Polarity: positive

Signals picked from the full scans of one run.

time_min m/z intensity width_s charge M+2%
3.61 489.557 3.1e3 2 3 -
3.61 707.371 1.2e4 3 1 -
3.61 703.574 3.0e3 6 - -
3.61 167.551 3.0e3 3 - -
3.61 998.498 2.9e3 3 - -
3.62 149.061 1.7e4 3 1 -
3.62 217.104 7.9e3 3 - -
3.62 118.065 7.7e3 11 - -
3.62 199.131 5.0e3 1 - -
3.62 295.049 4.8e3 3 - -
3.62 145.008 2.7e3 4 - -
3.63 218.974 2.6e3 8 - -
3.63 656.061 2.5e3 3 2 -
3.64 646.576 1.5e4 3 - -
3.64 646.323 1.1e4 3 2 -
3.64 647.074 5.9e3 3 - -
3.64 861.428 5.3e3 3 3 -
3.64 312.152 3.7e3 3 - -
3.65 736.399 7.9e3 3 2 -
3.65 736.148 4.8e3 3 2 -
3.65 234.203 4.2e3 3 - -
3.65 921.703 3.6e3 3 - -
3.65 331.203 5.0e3 3 1 -
3.65 922.105 4.6e3 3 - -
3.65 921.903 4.3e3 3 - -
3.65 788.927 2.6e3 3 2 -
3.66 768.421 6.4e3 2 - -
3.66 768.252 3.6e3 3 3 -
3.66 768.759 3.3e3 3 - -
3.67 239.966 1.1e4 27 - -
3.67 703.576 3.0e3 9 1 -
3.67 922.298 2.6e3 3 - -
3.68 884.478 9.7e3 3 1 -
3.68 884.681 1.1e4 3 - -
3.68 737.400 1.1e4 3 - -
3.68 884.881 9.1e3 3 - -
3.68 737.234 9.1e3 2 3 -
3.68 257.975 6.9e3 3 - -
3.68 737.734 6.4e3 2 - -
3.68 885.081 5.7e3 3 - -
3.68 342.080 2.8e3 3 - -
3.68 743.728 2.7e3 3 - -
3.69 737.067 3.6e3 3 1 -
3.69 547.781 4.9e3 3 2 -
3.69 884.279 4.3e3 3 1 -
3.70 239.969 1.1e4 6 - -
3.71 245.914 2.6e3 13 - -
3.71 232.927 1.0e4 272 - -
3.71 145.003 2.5e3 4 - -
3.72 913.403 2.8e3 3 - -
3.73 814.640 4.2e3 3 - -
3.73 815.040 4.1e3 2 - -
3.73 814.837 5.1e3 3 - -
3.74 272.933 1.0e4 29 - -
3.75 167.548 3.3e3 54 - -
3.75 274.965 3.2e3 10 - -
3.75 890.836 2.9e3 2 - -
3.75 337.227 1.3e4 3 1 -
3.75 742.535 3.6e3 2 3 -
3.75 891.235 3.1e3 3 - -
3.76 264.121 5.9e3 3 - -
3.76 891.036 3.7e3 3 - -
3.76 732.552 4.4e3 22 - -
3.77 853.257 3.4e3 3 - -
3.77 837.452 3.1e3 2 - -
3.77 946.296 2.5e3 3 - -
3.77 914.093 1.6e4 3 1 -
3.77 914.293 1.5e4 3 - -
3.77 761.745 1.2e4 3 3 -
3.77 914.492 1.0e4 3 - -
3.77 913.691 5.1e3 3 - -
3.77 773.165 4.7e3 3 2 -
3.77 853.662 3.9e3 2 - -
3.77 853.462 3.9e3 3 - -
3.77 768.237 3.5e3 3 3 -
3.77 921.680 3.3e3 3 - -
3.77 788.919 3.3e3 3 - -
3.77 921.887 3.2e3 3 - -
3.77 946.704 3.0e3 3 - -
3.77 772.909 2.9e3 3 2 -
3.77 946.507 2.8e3 2 - -
3.78 913.890 1.3e4 3 1 -
3.78 761.584 8.6e3 17 3 -
3.78 914.693 6.5e3 3 - -
3.78 308.221 5.0e3 3 - -
3.78 788.927 2.5e3 3 - -
3.79 385.147 8.6e3 3 1 -
3.79 664.935 2.5e3 3 - -
3.80 167.551 3.0e3 7 - -
3.80 505.723 3.0e3 2 2 -
3.81 239.969 1.1e4 3 - -
3.82 204.176 4.0e3 3 - -
3.83 758.567 1.1e4 23 - -
3.83 844.248 1.1e4 2 - -
3.83 676.798 9.5e3 3 2 -
3.83 844.453 9.5e3 3 - -
3.83 844.049 9.0e3 3 1 -
3.83 257.975 6.6e3 8 - -
3.83 844.653 6.0e3 3 - -
3.83 658.327 4.3e3 3 2 -
3.83 843.856 3.2e3 2 1 -
3.83 668.810 2.7e3 3 2 -
3.83 843.846 4.3e3 3 1 -
3.83 315.178 3.9e3 4 - -
3.83 851.840 3.0e3 3 - -
3.85 239.966 1.1e4 39 - -
3.85 219.896 3.1e3 5 - -
3.86 231.910 5.9e3 2 - -
3.86 759.572 4.6e3 7 - -
3.86 389.250 2.8e3 5 - -
3.86 754.527 2.6e3 5 - -
3.86 241.999 2.5e3 5 - -
3.86 866.865 2.5e3 2 - -
3.87 353.234 3.6e3 3 - -
3.88 257.979 6.4e3 6 - -
3.88 256.954 3.6e3 49 - -
3.88 784.580 5.2e3 22 - -
3.88 398.761 3.4e3 25 - -
3.88 177.953 2.9e3 52 - -
3.89 274.965 2.9e3 30 - -
3.90 231.907 6.3e3 4 - -
3.90 282.903 4.3e3 12 - -
3.91 759.568 4.2e3 8 - -
3.91 249.918 2.6e3 46 - -
3.93 219.899 3.7e3 4 - -
3.93 144.982 2.7e3 6 - -
3.93 655.551 4.9e3 3 - -
3.93 819.188 4.7e3 3 - -
3.93 655.359 4.6e3 3 - -
3.93 655.753 3.6e3 3 - -
3.93 655.151 3.3e3 2 - -
3.93 818.688 2.9e3 3 1 -
3.94 760.582 1.5e4 23 - -
3.94 818.938 5.2e3 3 2 -
3.94 655.159 2.9e3 2 - -
3.94 783.422 2.5e3 3 - -
3.95 787.603 4.3e3 13 - -
3.95 780.549 2.8e3 22 - -
3.96 399.769 4.5e3 27 - -
3.96 782.564 5.5e3 21 - -
3.97 288.214 3.3e3 3 - -
3.97 808.581 3.7e3 17 - -
3.97 260.925 3.1e3 52 - -
3.97 785.588 2.7e3 18 - -
3.98 231.907 6.6e3 7 - -
3.98 282.903 4.2e3 3 - -
3.98 257.979 6.4e3 3 - -
3.98 165.046 4.2e3 99 - -
3.98 810.598 2.7e3 24 - -
3.98 788.612 2.7e3 20 - -
3.99 412.777 3.2e3 28 - -
4.01 786.598 9.6e3 22 - -
4.01 714.374 3.0e3 3 3 -
4.01 316.055 1.5e4 1 - -
4.01 318.878 1.2e4 1 - -
4.01 280.098 8.0e3 2 - -
4.01 151.035 7.7e3 106 - -
4.01 100.112 4.8e3 2 - -
4.02 257.975 6.0e3 7 - -
4.02 694.185 3.4e3 2 - -
4.03 705.446 3.0e3 3 - -
4.03 559.157 2.9e3 2 - -
4.03 567.965 2.8e3 3 - -
4.03 706.432 2.7e3 2 - -
4.03 558.956 2.5e3 2 - -
4.03 934.246 2.5e3 2 - -
4.03 705.192 4.2e3 2 - -
4.03 567.760 3.9e3 2 - -
4.03 715.948 3.3e3 3 2 -
4.03 568.754 3.2e3 2 - -
4.03 567.564 2.7e3 2 - -
4.04 576.567 5.0e3 2 - -
4.04 716.198 4.0e3 2 - -
4.04 576.769 3.7e3 2 - -
4.04 577.556 3.6e3 2 - -
4.04 577.358 3.6e3 2 - -
4.04 577.758 3.0e3 2 - -
4.04 717.440 2.6e3 2 - -
4.04 272.936 1.0e4 7 - -
4.04 585.372 5.5e3 2 - -
4.04 586.364 4.3e3 3 - -
4.04 576.365 3.1e3 2 - -
4.04 586.163 3.1e3 2 - -
4.04 728.442 2.7e3 3 - -
4.05 585.574 5.0e3 2 - -
4.05 727.203 4.7e3 2 - -
4.05 586.563 3.9e3 2 - -
4.05 726.957 3.8e3 2 2 -
4.05 585.173 3.5e3 3 - -
4.05 585.774 2.5e3 3 - -
4.05 594.179 7.4e3 3 - -
4.05 738.211 5.9e3 3 2 -
4.05 595.167 5.6e3 2 - -
4.05 594.969 5.0e3 2 - -
4.05 594.377 5.0e3 3 - -
4.05 593.976 4.4e3 2 - -
4.05 595.369 4.4e3 3 - -
4.05 282.903 4.0e3 16 - -
4.05 739.452 3.6e3 2 - -
4.05 594.578 3.4e3 2 - -
4.05 737.961 3.3e3 2 2 -
4.05 596.162 2.5e3 2 - -
4.06 602.982 8.2e3 3 - -
4.06 603.183 6.5e3 3 - -
4.06 604.176 6.2e3 2 - -
4.06 749.218 6.1e3 3 2 -
4.06 748.969 3.9e3 2 2 -
4.06 603.384 3.5e3 3 - -
4.06 750.709 3.3e3 3 - -
4.06 604.967 3.0e3 2 - -
4.06 739.202 2.6e3 2 2 -
4.06 245.917 2.6e3 3 - -
4.06 611.989 7.8e3 3 - -
4.06 603.975 6.3e3 2 - -
4.06 602.782 5.0e3 3 - -
4.06 603.775 4.3e3 2 1 -
4.06 761.710 4.0e3 3 - -
4.06 750.457 3.8e3 2 - -
4.06 993.272 3.5e3 3 1 -
4.06 759.973 3.4e3 3 - -
4.06 992.611 3.0e3 2 3 -
4.06 613.180 3.0e3 2 - -
4.06 808.575 2.6e3 2 - -
4.07 611.786 9.5e3 3 - -
4.07 612.778 6.6e3 3 - -
4.07 760.224 6.3e3 3 2 -
4.07 611.591 5.9e3 3 - -
4.07 612.980 5.7e3 2 - -
4.07 612.579 5.7e3 2 1 -
4.07 761.461 3.9e3 3 2 -
4.07 613.975 2.6e3 2 - -
4.07 620.594 9.5e3 3 - -
4.07 620.797 8.9e3 3 - -
4.07 621.583 7.8e3 3 1 -
4.07 621.785 6.6e3 2 - -
4.07 771.232 5.9e3 3 2 -
4.07 620.993 5.5e3 3 - -
4.07 621.385 5.2e3 3 - -
4.07 772.471 4.6e3 3 - -
4.07 612.188 4.0e3 3 - -
4.07 772.719 3.8e3 2 - -
4.07 770.982 3.6e3 3 2 -
4.07 613.774 3.6e3 3 - -
4.07 617.188 3.5e3 2 - -
4.07 622.779 2.7e3 2 - -
4.07 621.191 2.7e3 3 - -
4.07 479.212 2.7e3 3 - -
4.08 620.792 7.7e3 3 - -
4.08 629.197 6.9e3 3 - -
4.08 620.391 6.7e3 2 - -
4.08 630.590 6.4e3 3 - -
4.08 631.384 3.8e3 2 - -
4.08 621.985 3.6e3 3 - -
4.08 783.229 3.4e3 3 2 -
4.08 629.398 1.0e4 2 - -
4.08 629.600 9.1e3 3 - -
4.08 630.388 8.0e3 3 - -
4.08 639.196 7.9e3 3 1 -
4.08 782.239 6.8e3 3 2 -
4.08 630.189 5.7e3 3 - -
4.08 638.605 5.3e3 3 - -
4.08 629.801 5.0e3 3 - -
4.08 783.478 4.3e3 2 2 -
4.08 781.988 4.3e3 2 2 -
4.08 630.789 3.8e3 3 - -
4.08 528.330 3.1e3 2 - -
4.08 625.991 3.0e3 2 - -
4.08 289.926 2.5e3 6 - -
4.09 638.204 1.1e4 3 - -
4.09 638.404 9.5e3 3 - -
4.09 793.243 7.4e3 3 2 -
4.09 804.253 7.0e3 3 2 -
4.09 639.397 6.8e3 2 - -
4.09 638.994 5.5e3 3 - -
4.09 792.997 4.4e3 3 2 -
4.09 543.006 4.2e3 3 - -
4.09 794.482 4.2e3 2 - -
4.09 648.407 4.1e3 2 - -
4.09 535.667 3.9e3 2 - -
4.09 803.999 3.8e3 2 - -
4.09 639.595 3.7e3 2 - -
4.09 794.234 3.3e3 2 - -
4.09 640.391 3.3e3 2 - -
4.09 535.501 3.0e3 2 3 -
4.09 634.796 2.5e3 2 - -
4.09 647.010 1.1e4 2 - -
4.09 647.211 1.0e4 3 - -
4.09 648.001 8.3e3 3 - -
4.09 648.200 7.1e3 3 1 -
4.09 646.810 6.9e3 2 - -
4.09 647.802 6.5e3 2 - -
4.09 804.507 6.1e3 3 2 -
4.09 647.409 5.7e3 3 - -
4.09 805.742 5.6e3 3 - -
4.09 638.004 5.2e3 2 - -
4.09 549.518 5.2e3 2 3 -
4.09 542.183 3.9e3 2 3 -
4.09 648.993 3.0e3 2 - -
4.09 638.803 2.8e3 2 - -
4.09 536.503 2.6e3 2 - -
4.10 656.015 1.1e4 2 - -
4.10 655.818 1.1e4 2 - -
4.10 656.804 9.2e3 2 - -
4.10 657.004 7.3e3 3 1 -
4.10 655.612 6.1e3 3 - -
4.10 656.217 6.0e3 2 - -
4.10 656.605 6.0e3 3 1 -
4.10 815.507 5.9e3 3 - -
4.10 550.343 5.5e3 3 3 -
4.10 805.488 5.1e3 2 2 -
4.10 657.797 4.0e3 2 - -
4.10 815.006 3.6e3 2 - -
4.10 542.837 3.3e3 2 3 -
4.10 652.605 3.2e3 1 - -
4.10 551.165 3.1e3 2 - -
4.10 648.796 3.0e3 2 - -
4.10 656.416 2.8e3 2 - -
4.10 643.603 2.8e3 2 - -
4.10 652.406 2.7e3 3 - -
4.10 647.611 2.6e3 2 - -
4.10 554.186 2.5e3 2 - -
4.10 664.620 1.1e4 3 - -
4.10 815.257 7.5e3 3 2 -
4.10 665.019 7.4e3 3 - -
4.10 665.411 7.3e3 2 - -
4.10 557.681 6.9e3 2 - -
4.10 664.418 6.5e3 2 - -
4.10 556.854 5.6e3 3 3 -
4.10 827.502 4.6e3 2 - -
4.10 826.013 4.4e3 2 2 -
4.10 816.498 4.3e3 3 - -
4.10 550.178 4.2e3 2 3 -
4.10 657.206 4.1e3 2 1 -
4.10 549.684 4.0e3 3 - -
4.10 666.012 3.9e3 3 - -
4.10 838.756 3.9e3 3 - -
4.10 816.248 3.6e3 3 2 -
4.10 827.754 3.5e3 3 - -
4.10 558.013 3.4e3 3 3 -
4.10 837.777 3.1e3 3 - -
4.10 665.218 3.0e3 2 - -
4.10 661.213 2.8e3 3 - -
4.10 443.241 2.5e3 3 - -
4.11 664.820 1.0e4 2 - -
4.11 673.425 1.0e4 3 - -
4.11 665.611 8.7e3 3 1 -
4.11 674.415 8.1e3 3 1 -
4.11 565.021 8.1e3 3 - -
4.11 826.266 6.9e3 3 2 -
4.11 665.812 6.9e3 2 - -
4.11 565.188 6.7e3 3 - -
4.11 837.520 6.4e3 3 - -
4.11 837.273 6.4e3 2 - -
4.11 674.219 5.4e3 3 - -
4.11 557.514 4.3e3 2 3 -
4.11 564.028 4.2e3 3 3 -
4.11 674.819 4.1e3 2 - -
4.11 565.851 4.0e3 2 3 -
4.11 565.353 3.8e3 3 3 -
4.11 556.688 3.5e3 2 3 -
4.11 558.513 3.4e3 2 - -
4.11 561.353 2.9e3 2 3 -
4.11 666.404 2.8e3 2 - -
4.11 561.528 2.7e3 2 - -
4.11 670.017 2.7e3 2 - -
4.11 661.413 2.6e3 1 - -
4.12 673.627 9.8e3 2 - -
4.12 683.220 8.5e3 3 1 -
4.12 571.532 8.1e3 3 3 -
4.12 572.359 7.9e3 3 - -
4.12 674.617 7.2e3 2 1 -
4.12 683.422 7.2e3 2 1 -
4.12 571.698 6.9e3 2 - -
4.12 673.225 6.3e3 3 - -
4.12 673.825 5.6e3 2 - -
4.12 838.513 4.2e3 3 - -
4.12 837.021 3.9e3 3 - -
4.12 568.690 3.4e3 2 3 -
4.12 666.805 3.1e3 2 - -
4.12 674.025 3.0e3 2 - -
4.12 675.210 2.7e3 2 - -
4.12 573.519 2.6e3 2 - -
4.12 569.518 2.6e3 2 - -
4.12 684.015 2.6e3 2 - -
4.12 682.230 1.0e4 3 - -
4.12 682.431 8.6e3 3 - -
4.12 579.693 8.4e3 3 3 -
4.12 848.276 6.2e3 3 2 -
4.12 682.631 6.1e3 2 - -
4.12 572.189 6.0e3 3 3 -
4.12 564.194 5.9e3 3 3 -
4.12 573.186 5.9e3 2 - -
4.12 579.530 5.8e3 3 3 -
4.12 682.029 5.3e3 2 - -
4.12 683.022 4.9e3 3 - -
4.12 578.702 4.5e3 2 3 -
4.12 849.765 4.5e3 3 - -
4.12 849.516 4.4e3 3 2 -
4.12 580.686 4.1e3 2 - -
4.12 571.363 4.0e3 2 - -
